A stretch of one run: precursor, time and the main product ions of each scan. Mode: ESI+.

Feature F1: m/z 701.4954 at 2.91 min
peakList = {644.008: 100, 701.497: 14, 470.958: 7, 612.533: 6, 645.017: 6, 648.506: 6, 595.845: 5, 83.025: 5, 459.969: 5, 593.987: 5, 594.880: 5, 610.841: 5, 682.013: 4, 662.939: 4}

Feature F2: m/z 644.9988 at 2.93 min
peakList = {407.829: 100, 420.901: 77, 502.299: 77, 625.813: 77, 502.131: 70, 168.089: 66, 135.002: 64, 396.864: 64, 458.061: 59, 405.088: 55, 492.754: 52, 550.907: 52, 553.990: 48, 631.237: 48}

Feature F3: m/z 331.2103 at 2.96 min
peakList = {331.209: 100, 283.108: 16, 329.132: 12, 197.032: 11, 290.960: 10, 214.988: 10, 265.101: 10, 193.142: 9, 176.081: 8, 255.110: 8, 208.995: 8, 233.001: 8, 223.125: 7, 274.926: 7}

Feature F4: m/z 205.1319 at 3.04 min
peakList = {205.131: 100, 178.117: 13}

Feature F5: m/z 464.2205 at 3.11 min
peakList = {464.221: 100, 297.121: 14, 447.243: 11, 382.924: 10, 288.158: 9, 271.148: 9, 140.071: 7, 297.093: 6, 381.968: 6, 289.167: 6, 298.121: 6, 418.901: 6, 203.072: 5, 361.020: 5}

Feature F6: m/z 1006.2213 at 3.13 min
peakList = {644.011: 100, 645.014: 23, 965.279: 15, 284.848: 13, 872.781: 13, 135.002: 10, 674.846: 9, 896.774: 9, 678.950: 9, 873.728: 8, 882.798: 8, 579.084: 8, 814.885: 8, 265.135: 8}

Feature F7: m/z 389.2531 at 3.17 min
peakList = {389.247: 100, 149.071: 18, 327.760: 13, 359.022: 12, 76.040: 11, 159.091: 10, 327.176: 9, 328.014: 9, 135.009: 9, 242.035: 9, 329.177: 8, 369.184: 8, 342.997: 8, 330.204: 7}

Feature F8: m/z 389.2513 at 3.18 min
peakList = {389.250: 100, 89.064: 16, 149.072: 15, 358.783: 14, 80.941: 11, 160.952: 10, 291.081: 10, 253.856: 10, 274.158: 10, 345.995: 8, 370.875: 8, 291.973: 7, 249.075: 6, 287.015: 6}

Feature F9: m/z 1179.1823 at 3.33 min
peakList = {274.093: 100, 186.077: 65, 292.104: 58, 204.084: 34, 217.083: 24, 144.065: 23, 1071.400: 21, 1019.130: 18, 1164.375: 16, 1122.050: 15, 328.196: 15, 201.088: 14, 288.119: 14, 1097.590: 14}

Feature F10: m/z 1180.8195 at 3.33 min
peakList = {274.094: 100, 204.086: 71, 292.102: 42, 1178.930: 35, 1178.309: 34, 1179.054: 34, 1178.560: 33, 1178.449: 29, 1178.810: 23, 186.074: 21, 205.091: 21, 197.047: 20, 189.088: 20, 1178.684: 20}

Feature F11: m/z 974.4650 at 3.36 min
peakList = {274.092: 100, 204.089: 75, 217.082: 43, 292.108: 41, 186.077: 37, 126.057: 22, 161.096: 20, 189.090: 20, 167.035: 15, 197.046: 14, 196.063: 13, 144.078: 13, 878.476: 13, 254.153: 12}

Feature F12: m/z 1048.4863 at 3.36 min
peakList = {274.094: 100, 292.104: 48, 217.083: 44, 161.094: 42, 186.077: 33, 204.083: 25, 189.087: 20, 126.055: 19, 197.048: 18, 275.095: 14, 997.593: 13, 366.150: 10, 499.305: 10, 168.071: 10}

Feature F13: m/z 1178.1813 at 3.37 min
peakList = {274.095: 100, 292.102: 51, 186.077: 40, 204.091: 38, 1178.187: 35, 217.084: 19, 144.065: 19, 275.095: 14, 366.137: 13, 167.035: 12, 1166.070: 12, 1158.307: 11, 1175.852: 11, 1142.189: 10}

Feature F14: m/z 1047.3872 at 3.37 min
peakList = {274.093: 100, 204.087: 66, 292.102: 54, 168.066: 34, 186.077: 32, 173.093: 29, 161.092: 27, 189.091: 24, 138.056: 21, 205.095: 21, 275.096: 20, 172.062: 20, 217.079: 19, 996.883: 17}

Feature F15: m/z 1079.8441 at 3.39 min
peakList = {274.093: 100, 292.104: 71, 1047.842: 31, 1074.559: 26, 126.055: 23, 1048.057: 22, 765.907: 20, 933.127: 20, 787.205: 17, 1030.056: 16, 256.087: 16, 1018.195: 16, 218.089: 16, 909.128: 14}

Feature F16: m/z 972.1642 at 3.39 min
peakList = {274.094: 100, 292.105: 48, 204.089: 24, 937.531: 21, 197.043: 17, 217.083: 16, 502.232: 15, 144.065: 15, 952.378: 15, 968.805: 14, 277.115: 13, 169.067: 13, 201.118: 13, 235.107: 12}

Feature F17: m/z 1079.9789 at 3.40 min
peakList = {274.093: 100, 292.106: 69, 997.392: 36, 275.092: 30, 161.092: 28, 417.157: 21, 1025.723: 20, 179.037: 19, 1064.159: 18, 272.197: 17, 1071.243: 17, 611.287: 16, 1015.388: 16, 1046.551: 15}

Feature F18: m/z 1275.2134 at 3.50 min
peakList = {1275.210: 100, 358.168: 77, 230.113: 62, 1117.068: 56, 1214.108: 56, 1270.712: 49, 1271.967: 49, 1131.897: 41, 1269.587: 41, 529.381: 39, 874.482: 39, 1110.885: 39, 1271.372: 38, 801.390: 37}

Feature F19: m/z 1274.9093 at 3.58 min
peakList = {1274.913: 100, 1209.452: 49, 1242.678: 39, 1257.040: 33, 1256.529: 32, 1268.257: 31, 1236.787: 30, 266.159: 29, 1235.555: 24, 1269.396: 23, 1235.746: 21, 893.730: 21, 1049.937: 21, 1093.050: 21}

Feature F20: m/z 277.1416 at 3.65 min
peakList = {277.139: 100, 246.032: 8, 193.975: 7, 80.949: 6, 230.951: 5, 224.923: 5, 235.001: 4}

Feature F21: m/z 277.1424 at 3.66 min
peakList = {277.141: 100, 275.279: 44, 211.988: 10, 260.245: 6, 252.990: 5, 234.142: 4}

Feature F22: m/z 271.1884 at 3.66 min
peakList = {271.188: 100, 255.162: 14, 224.979: 6, 207.143: 6, 171.041: 5, 88.039: 5, 229.086: 5, 217.020: 5, 164.068: 5, 218.870: 5, 256.269: 4}

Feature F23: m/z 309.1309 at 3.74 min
peakList = {309.133: 100, 203.107: 15, 183.070: 14, 279.098: 10, 208.921: 10, 292.118: 8, 153.069: 7, 267.229: 7, 226.980: 5, 307.188: 5}

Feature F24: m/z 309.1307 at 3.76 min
peakList = {309.135: 100, 251.174: 11, 250.149: 11, 273.180: 10, 306.953: 9, 247.104: 8, 248.915: 7, 265.897: 7, 265.095: 6, 268.947: 6, 291.149: 6, 307.214: 5}

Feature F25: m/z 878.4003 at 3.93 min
peakList = {308.126: 100, 593.265: 24, 594.276: 11, 326.137: 9, 309.133: 8, 310.136: 6, 652.588: 5, 807.840: 3, 810.769: 3, 803.565: 3, 616.736: 3, 773.552: 3, 508.379: 3, 854.494: 3}

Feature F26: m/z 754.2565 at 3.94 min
peakList = {584.266: 100, 299.139: 86, 450.110: 32, 585.273: 31, 469.139: 19, 286.131: 17, 468.124: 14, 736.237: 14, 451.131: 13, 329.094: 12, 300.144: 10, 213.103: 10, 452.109: 9, 467.744: 8}

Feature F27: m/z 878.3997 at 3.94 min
peakList = {308.127: 100, 594.273: 24, 593.256: 23, 309.133: 11, 313.191: 11, 254.148: 9, 174.122: 8, 315.078: 8, 861.924: 7, 80.949: 7, 774.825: 7, 835.347: 7, 303.009: 7, 558.674: 7}

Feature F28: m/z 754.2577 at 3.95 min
peakList = {299.139: 100, 584.266: 86, 585.278: 48, 300.144: 31, 450.111: 27, 468.132: 24, 286.131: 15, 586.272: 15, 662.206: 11, 158.967: 11, 451.122: 10, 737.245: 10, 408.852: 9, 646.954: 9}

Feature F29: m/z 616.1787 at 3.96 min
peakList = {616.172: 100, 431.304: 32, 614.041: 28, 395.038: 26, 565.175: 24, 309.955: 23, 413.979: 22, 528.259: 22, 557.168: 22, 334.908: 21, 349.266: 21, 415.973: 20, 532.877: 20, 533.074: 19}

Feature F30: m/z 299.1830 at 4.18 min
peakList = {299.183: 100, 287.049: 11, 205.163: 8, 282.257: 8, 233.905: 7, 257.943: 7, 274.281: 7, 217.883: 5, 256.906: 5, 199.976: 4, 216.865: 4}

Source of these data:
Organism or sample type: Homo sapiens
Acquired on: maXis
Dataset: DrugMetabolism
Keywords: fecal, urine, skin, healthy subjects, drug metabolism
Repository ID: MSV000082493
